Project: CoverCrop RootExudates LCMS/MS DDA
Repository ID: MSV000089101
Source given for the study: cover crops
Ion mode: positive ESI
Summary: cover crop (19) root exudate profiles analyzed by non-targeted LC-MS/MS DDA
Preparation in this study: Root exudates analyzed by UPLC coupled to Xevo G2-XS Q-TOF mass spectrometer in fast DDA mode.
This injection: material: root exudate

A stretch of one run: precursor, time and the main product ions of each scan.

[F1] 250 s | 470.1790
# dominant (>70%)
276.136
# major (30-70%)
156.092,217.064,434.190,342.093,371.873
# minor (10-30%)
323.008,463.253,397.119,456.789,183.150,213.175,325.104,237.089

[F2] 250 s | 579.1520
# dominant (>70%)
287.059
# minor (10-30%)
287.048,136.085,85.030,339.183,340.051
# trace (<10%)
86.100,190.066,300.116,341.258,433.133,141.076,557.738,536.346

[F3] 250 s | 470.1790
# dominant (>70%)
343.105,443.215
# major (30-70%)
70.062,276.118,442.217,329.194,152.078,399.202,196.070,278.161,151.036,274.134,310.181,276.131

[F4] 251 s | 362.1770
# dominant (>70%)
149.070,166.035
# major (30-70%)
100.999,317.109,265.231,235.105,115.101,207.152,149.055,122.062,163.086,168.044,153.884,228.889

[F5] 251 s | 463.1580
# dominant (>70%)
463.155,215.121,340.102,108.049
# major (30-70%)
358.198,389.098,319.989,410.274,217.117,276.112,308.188,276.896,403.294,336.069

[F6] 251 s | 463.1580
# dominant (>70%)
401.223,318.172,261.142,309.034
# major (30-70%)
324.094,384.253,344.267,288.112,115.087,372.166,228.093,256.998,241.112,208.138

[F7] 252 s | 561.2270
# dominant (>70%)
350.180
# major (30-70%)
393.227,315.093,382.225,310.091,253.032,277.099,299.146
# minor (10-30%)
135.069,415.229,501.110,545.072,110.072,276.107

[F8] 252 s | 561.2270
# dominant (>70%)
398.096,427.748,296.271,313.144,337.095,438.145,205.051,465.254,280.060,534.700
# major (30-70%)
255.174,479.853,529.041,561.219

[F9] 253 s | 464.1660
# dominant (>70%)
446.205,446.264,111.052,235.112,211.112,419.213
# major (30-70%)
347.942,120.084,424.096,320.159,405.051,286.164,172.151,239.064

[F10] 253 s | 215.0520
# dominant (>70%)
185.072
# major (30-70%)
157.076,155.061,197.073,156.066
# minor (10-30%)
185.080,159.055,197.063,169.077,187.151,156.080,117.065,158.059,174.091

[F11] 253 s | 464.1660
# dominant (>70%)
307.731,420.301
# major (30-70%)
303.148,260.026
# minor (10-30%)
199.147,411.296,447.179,288.082,379.136,423.224,238.100,281.023,333.028,344.141

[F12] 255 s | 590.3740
# dominant (>70%)
61.033
# major (30-70%)
344.111,463.727,446.226,536.149,140.075,395.052,573.272,265.079,284.196,312.147,445.662,251.129,332.188
